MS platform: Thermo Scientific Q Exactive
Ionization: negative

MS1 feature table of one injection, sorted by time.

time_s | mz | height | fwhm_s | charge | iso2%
1069 | 460.965 | 2.6e5 | 3 | - | -
1069 | 304.822 | 2.6e5 | 3 | - | -
1069 | 159.992 | 2.4e5 | 3 | - | -
1069 | 651.938 | 2.4e5 | 3 | - | -
1069 | 600.934 | 2.2e5 | 2 | - | -
1069 | 540.970 | 5.8e5 | 6 | - | -
1069 | 444.991 | 3.7e5 | 4 | - | -
1069 | 592.946 | 3.5e5 | 4 | - | -
1069 | 564.931 | 2.7e5 | 3 | - | -
1069 | 610.936 | 2.4e5 | 2 | - | -
1069 | 740.978 | 2.3e5 | 2 | - | -
1069 | 510.963 | 2.2e5 | 6 | - | -
1069 | 540.913 | 1.8e5 | 6 | - | -
1069 | 225.995 | 2.9e5 | 5 | - | -
1069 | 646.934 | 2.9e5 | 3 | - | -
1069 | 181.087 | 2.8e5 | 6 | - | -
1069 | 378.962 | 2.2e5 | 3 | - | -
1069 | 263.147 | 1.9e5 | 5 | - | -
1069 | 239.111 | 1.8e5 | 2 | - | -
1069 | 772.926 | 1.8e5 | 3 | - | -
1070 | 196.983 | 1.4e6 | 9 | - | -
1070 | 222.916 | 1.1e6 | 3 | - | -
1070 | 197.049 | 7.8e5 | 3 | - | -
1070 | 304.858 | 6.1e5 | 2 | - | -
1070 | 466.954 | 5.8e5 | 6 | - | -
1070 | 240.973 | 4.8e5 | 6 | - | -
1070 | 614.930 | 3.8e5 | 5 | - | -
1070 | 183.014 | 3.2e5 | 9 | - | -
1070 | 99.038 | 3.0e5 | 4 | - | -
1070 | 386.788 | 2.8e5 | 2 | - | -
1070 | 561.946 | 2.6e5 | 3 | - | -
1070 | 265.075 | 2.6e5 | 3 | - | -
1070 | 482.928 | 2.0e5 | 4 | - | -
1070 | 323.003 | 1.9e5 | 2 | - | -
1070 | 134.048 | 1.9e5 | 5 | - | -
1070 | 380.935 | 1.4e6 | 10 | - | -
1070 | 156.929 | 7.3e5 | 5 | - | -
1070 | 213.086 | 4.0e5 | 5 | - | -
1070 | 329.988 | 3.8e5 | 8 | - | -
1070 | 222.894 | 3.7e5 | 4 | - | -
1070 | 120.017 | 3.4e5 | 5 | - | -
1070 | 98.975 | 2.7e5 | 8 | - | -
1070 | 101.061 | 2.3e5 | 10 | - | -
1070 | 648.927 | 2.2e5 | 2 | - | -
1070 | 201.020 | 1.9e5 | 2 | - | -
1070 | 276.950 | 9.6e5 | 10 | - | -
1070 | 450.980 | 9.4e5 | 6 | - | -
1070 | 114.980 | 5.0e5 | 5 | - | -
1070 | 180.038 | 4.6e5 | 3 | - | -
1070 | 227.005 | 3.9e5 | 2 | - | -
1070 | 468.946 | 3.1e5 | 5 | - | -
1070 | 478.912 | 2.7e5 | 5 | - | -
1070 | 484.920 | 2.7e5 | 6 | - | -
1070 | 137.027 | 2.4e5 | 3 | - | -
1070 | 396.909 | 2.4e5 | 8 | - | -
1070 | 221.031 | 1.8e5 | 2 | - | -
1070 | 166.984 | 5.6e5 | 4 | - | -
1070 | 360.932 | 5.6e5 | 6 | - | -
1070 | 278.929 | 4.3e5 | 7 | - | -
1071 | 384.951 | 7.2e5 | 6 | - | -
1071 | 386.943 | 3.4e5 | 8 | - | -
1071 | 224.015 | 2.7e5 | 3 | - | -
1071 | 106.041 | 1.5e6 | 3 | - | -
1071 | 298.932 | 1.4e6 | 11 | - | -
1071 | 83.025 | 1.1e6 | 2 | - | -
1071 | 434.949 | 5.3e5 | 9 | - | -
1071 | 109.041 | 3.2e5 | 2 | - | -
1071 | 532.925 | 3.1e5 | 4 | - | -
1071 | 159.965 | 2.9e5 | 4 | - | -
1071 | 494.970 | 2.8e5 | 4 | - | -
1071 | 283.962 | 2.2e5 | 2 | - | -
1071 | 576.974 | 2.2e5 | 6 | - | -
1071 | 264.953 | 2.2e5 | 6 | - | -
1071 | 157.087 | 1.9e5 | 9 | - | -
1071 | 368.977 | 1.4e6 | 9 | 1 | -
1071 | 200.955 | 7.0e5 | 11 | - | -
1071 | 352.946 | 6.9e5 | 8 | - | -
1071 | 116.072 | 5.5e5 | 12 | - | -
1071 | 196.994 | 4.5e5 | 3 | - | -
1071 | 368.920 | 3.4e5 | 8 | - | -
1071 | 566.923 | 2.7e5 | 3 | - | -
1071 | 510.944 | 2.6e5 | 5 | - | -
1072 | 162.940 | 5.1e5 | 3 | - | -
1072 | 450.923 | 2.9e5 | 7 | - | -
1072 | 261.979 | 2.6e5 | 8 | - | -
1072 | 299.006 | 2.3e5 | 8 | - | -
1072 | 154.062 | 2.1e5 | 5 | - | -
1072 | 428.941 | 1.9e5 | 5 | - | -
1072 | 314.906 | 2.0e5 | 8 | - | -
1072 | 167.065 | 1.8e5 | 7 | - | -
1073 | 100.010 | 4.6e5 | 12 | - | -
1073 | 122.033 | 1.8e5 | 6 | - | -
1073 | 171.103 | 1.8e5 | 8 | - | -
1073 | 304.940 | 3.5e5 | 7 | - | -
1073 | 101.981 | 6.7e5 | 4 | - | -
1073 | 232.979 | 3.3e5 | 5 | - | -
1073 | 97.000 | 3.0e5 | 6 | - | -
1073 | 156.005 | 2.9e5 | 8 | - | -
1074 | 172.958 | 1.1e6 | 6 | - | -
1074 | 131.083 | 8.4e5 | 9 | - | -
1074 | 130.088 | 8.2e5 | 9 | - | -
1074 | 302.948 | 7.6e5 | 9 | - | -
1074 | 115.076 | 3.2e5 | 11 | - | -
1074 | 223.123 | 3.0e5 | 2 | - | -
1074 | 145.971 | 1.9e5 | 6 | - | -
1074 | 176.984 | 1.6e6 | 8 | - | -
1074 | 154.947 | 3.0e5 | 6 | - | -
1074 | 179.976 | 2.8e5 | 9 | - | -
1074 | 402.917 | 2.5e5 | 8 | - | -
1074 | 204.913 | 1.8e5 | 6 | - | -
1074 | 126.905 | 1.5e6 | 7 | - | -
1074 | 116.929 | 8.8e5 | 6 | - | -
1074 | 156.001 | 6.2e5 | 10 | - | -
1074 | 144.975 | 4.6e5 | 8 | - | -
1074 | 194.906 | 3.1e5 | 5 | - | -
1074 | 188.939 | 2.3e5 | 6 | - | -
1074 | 134.973 | 1.7e5 | 5 | - | -
1075 | 220.945 | 7.7e5 | 8 | - | -
1075 | 270.943 | 7.0e5 | 7 | - | -
1075 | 129.056 | 4.2e5 | 11 | - | -
1075 | 310.935 | 2.5e5 | 7 | - | -
1075 | 158.939 | 2.2e5 | 4 | - | -
1075 | 75.009 | 7.7e5 | 13 | - | -
1075 | 258.987 | 5.1e5 | 8 | - | -
1075 | 194.947 | 1.0e6 | 10 | - | -
1075 | 417.322 | 3.0e5 | 10 | 1 | -
1075 | 143.108 | 2.4e5 | 10 | - | -
1075 | 320.914 | 2.3e5 | 8 | - | -
1076 | 286.917 | 3.2e5 | 7 | - | -
1076 | 140.889 | 3.0e5 | 3 | - | -
1076 | 99.038 | 2.8e5 | 6 | - | -
1076 | 98.974 | 2.8e5 | 3 | - | -
1076 | 130.087 | 8.5e5 | 3 | 1 | -
1076 | 240.947 | 3.2e5 | 7 | - | -
1076 | 162.960 | 5.4e5 | 5 | - | -
1077 | 105.989 | 7.7e5 | 5 | - | -
1077 | 216.929 | 7.0e5 | 5 | - | -
1077 | 157.123 | 3.4e5 | 11 | - | -
1077 | 95.980 | 3.0e5 | 7 | - | -
1077 | 156.927 | 2.3e5 | 2 | - | -
1077 | 174.993 | 2.2e5 | 5 | - | -
1077 | 114.936 | 1.9e5 | 4 | - | -
1077 | 135.046 | 1.8e5 | 9 | - | -
1077 | 217.003 | 9.2e5 | 7 | 1 | -
1077 | 100.986 | 6.8e5 | 8 | - | -
1077 | 86.000 | 5.6e5 | 6 | - | -
1077 | 174.947 | 5.1e5 | 5 | - | -
1077 | 255.233 | 2.4e5 | 11 | - | -
1077 | 133.014 | 2.1e5 | 4 | - | -
1077 | 227.101 | 4.9e5 | 3 | - | -
1077 | 112.986 | 4.5e5 | 5 | - | -
1077 | 73.029 | 4.3e5 | 3 | - | -
1077 | 138.020 | 1.7e5 | 8 | - | -
1078 | 140.954 | 1.2e6 | 3 | - | -
